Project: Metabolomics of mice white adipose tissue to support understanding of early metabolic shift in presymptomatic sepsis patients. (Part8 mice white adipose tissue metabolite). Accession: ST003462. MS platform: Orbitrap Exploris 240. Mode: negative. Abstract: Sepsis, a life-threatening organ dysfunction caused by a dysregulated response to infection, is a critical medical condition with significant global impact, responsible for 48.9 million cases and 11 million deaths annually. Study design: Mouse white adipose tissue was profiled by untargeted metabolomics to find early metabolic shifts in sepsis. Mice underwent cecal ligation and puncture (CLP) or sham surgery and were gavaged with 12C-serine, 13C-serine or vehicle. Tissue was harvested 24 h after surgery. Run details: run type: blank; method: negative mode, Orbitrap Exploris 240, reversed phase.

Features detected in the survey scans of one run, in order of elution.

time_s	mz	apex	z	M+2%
497	123.878	9.6e4	-	-
497	470.979	8.8e4	-	-
497	242.887	7.9e4	-	-
497	212.911	7.4e4	-	-
497	145.923	6.2e4	-	-
497	158.939	5.3e4	-	-
497	330.899	3.7e4	-	-
497	630.765	3.6e4	-	-
497	472.812	2.8e4	-	-
497	344.864	2.7e4	-	-
497	290.890	2.6e4	-	-
497	494.815	2.6e4	-	-
497	276.896	2.6e4	-	-
497	602.764	2.5e4	-	-
497	238.937	1.1e5	-	-
497	724.703	6.0e4	-	-
497	486.786	5.1e4	-	-
497	133.904	3.8e4	-	-
497	432.182	3.6e4	-	-
497	744.784	3.5e4	-	-
497	284.878	2.7e4	-	-
497	267.906	2.7e4	-	-
497	142.929	2.7e4	-	-
498	371.901	9.6e4	-	-
498	283.856	5.1e4	-	-
498	324.835	5.0e4	-	-
498	446.161	4.6e4	-	-
498	175.942	4.5e4	-	-
498	690.750	4.2e4	-	-
498	251.914	3.5e4	-	-
499	245.887	8.4e4	-	-
499	228.908	7.1e4	-	-
499	598.854	4.1e4	-	-
499	498.785	4.0e4	-	-
499	104.929	3.8e4	-	-
499	228.897	3.5e4	-	-
499	102.957	3.0e4	-	-
499	209.929	2.7e4	-	-
499	105.017	2.6e4	-	-
499	240.872	1.2e5	-	-
499	524.849	9.6e4	-	-
499	219.951	9.2e4	-	-
499	488.829	7.7e4	-	-
499	204.018	5.1e4	-	-
499	224.909	4.1e4	-	-
499	860.677	4.0e4	-	-
499	556.791	3.3e4	-	-
499	654.805	3.2e4	-	-
499	126.905	3.0e4	-	-
499	433.872	3.0e4	-	-
500	122.894	1.0e5	-	-
500	205.014	7.6e4	-	-
500	175.962	5.4e4	-	-
500	738.767	5.3e4	-	-
500	147.942	5.1e4	-	-
500	325.907	4.2e4	-	-
500	690.694	3.0e4	-	-
500	522.775	2.8e4	-	-
501	235.858	5.5e4	-	-
501	160.893	4.3e4	-	-
501	468.817	3.6e4	-	-
501	327.906	3.4e4	-	-
501	519.778	3.0e4	-	-
501	452.923	2.7e4	-	-
501	223.901	1.0e5	-	-
501	143.932	4.5e4	-	-
501	330.827	3.2e4	-	-
501	179.903	3.0e4	-	-
501	158.012	2.7e4	-	-
502	175.910	4.7e4	-	-
502	417.850	3.4e4	-	-
502	488.778	3.4e4	-	-
502	550.800	3.1e4	-	-
502	407.879	3.0e4	-	-
503	94.917	2.8e4	-	-
503	114.949	2.8e4	-	-
503	306.908	2.7e4	-	-
503	494.815	2.5e4	-	-
503	223.901	9.6e4	-	-
503	119.033	3.8e4	-	-
503	176.949	3.6e4	-	-
504	378.918	9.3e4	-	-
504	302.912	6.2e4	-	-
504	141.936	3.6e4	-	-
504	616.768	3.4e4	-	-
504	240.855	3.2e4	-	-
504	463.890	3.1e4	-	-
504	525.771	2.5e4	-	-
505	197.902	5.9e4	-	-
505	476.831	6.1e4	-	-
505	106.944	5.3e4	-	-
505	436.132	4.4e4	-	-
505	87.925	3.9e4	-	-
505	556.817	3.8e4	-	-
505	321.872	2.8e4	-	-
505	305.910	2.8e4	-	-
505	136.906	2.5e4	-	-
505	606.735	2.5e4	-	-
506	286.051	1.0e5	-	-
506	209.834	9.4e4	-	-
506	200.859	7.5e4	-	-
506	216.864	6.9e4	-	-
506	190.934	6.8e4	-	-
506	198.932	5.3e4	-	-
506	216.870	3.9e4	-	-
506	131.944	3.6e4	-	-
506	237.873	3.6e4	-	-
506	241.914	3.5e4	-	-
506	146.884	3.4e4	-	-
506	518.831	2.8e4	-	-
507	93.909	5.1e4	-	-
507	250.884	4.9e4	-	-
507	362.941	4.8e4	-	-
507	206.855	4.7e4	-	-
507	288.937	4.1e4	-	-
507	657.749	4.0e4	-	-
507	538.826	3.0e4	-	-
507	535.807	2.9e4	-	-
507	462.878	1.0e5	-	-
507	102.934	6.7e4	-	-
507	586.818	5.1e4	-	-
507	660.824	4.5e4	-	-
507	576.862	4.1e4	-	-
507	263.866	3.8e4	-	-
507	132.923	3.2e4	-	-
507	452.923	3.0e4	-	-
507	333.865	2.5e4	-	-
508	299.234	9.1e4	-	-
509	396.891	9.1e4	-	-
509	539.825	3.6e4	-	-
509	480.773	2.8e4	-	-
509	670.780	8.0e4	-	-
509	297.827	7.4e4	-	-
509	387.287	6.7e4	-	-
509	439.889	6.2e4	-	-
509	165.844	4.0e4	-	-
509	748.724	3.4e4	-	-
510	556.764	5.8e4	-	-
510	530.792	4.0e4	-	-
510	174.926	3.9e4	-	-
510	156.895	3.8e4	-	-
510	343.893	3.7e4	-	-
510	105.017	3.6e4	-	-
510	324.908	3.5e4	-	-
510	673.743	3.3e4	-	-
510	403.849	3.0e4	-	-
510	679.705	2.8e4	-	-
511	226.900	8.8e4	-	-
511	125.899	8.2e4	-	-
511	497.849	4.9e4	-	-
511	224.909	4.4e4	-	-
511	458.862	4.0e4	-	-
511	203.074	3.8e4	-	-
511	305.870	3.7e4	-	-
511	384.874	3.1e4	-	-
511	293.178	2.6e4	-	-
511	219.950	9.1e4	-	-
511	401.123	8.9e4	-	-
511	210.867	6.8e4	-	-
511	222.901	5.9e4	-	-
511	547.054	4.8e4	-	-
511	615.041	4.6e4	-	-
511	187.098	3.8e4	-	-
511	262.858	3.8e4	-	-
511	174.865	3.5e4	-	-
512	358.841	4.9e4	-	-
512	178.911	4.8e4	-	-
512	270.971	4.8e4	-	-
512	256.867	3.8e4	-	-
512	236.920	3.0e4	-	-
512	171.947	2.7e4	-	-
512	127.942	2.7e4	-	-
513	319.890	3.4e4	-	-
513	498.784	3.3e4	-	-
513	538.826	3.3e4	-	-
513	130.984	3.2e4	-	-
513	630.765	2.9e4	-	-
513	170.910	7.2e4	-	-
513	426.829	5.1e4	-	-
513	511.828	4.7e4	-	-
513	398.887	4.2e4	-	-
513	251.938	3.8e4	-	-
513	271.874	3.5e4	-	-
513	402.851	3.1e4	-	-
513	538.802	2.9e4	-	-
513	330.827	2.6e4	-	-
514	146.931	6.8e4	-	-
514	141.913	4.9e4	-	-
514	508.874	4.8e4	-	-
514	221.842	4.7e4	-	-
514	199.900	4.5e4	-	-
514	274.960	4.0e4	-	-
514	654.805	3.9e4	-	-
514	75.009	2.8e4	-	-
514	385.163	2.6e4	-	-
514	281.903	8.3e4	-	-
514	102.933	8.3e4	-	-
514	126.874	4.6e4	-	-
514	172.909	4.0e4	-	-
514	240.856	2.6e4	-	-
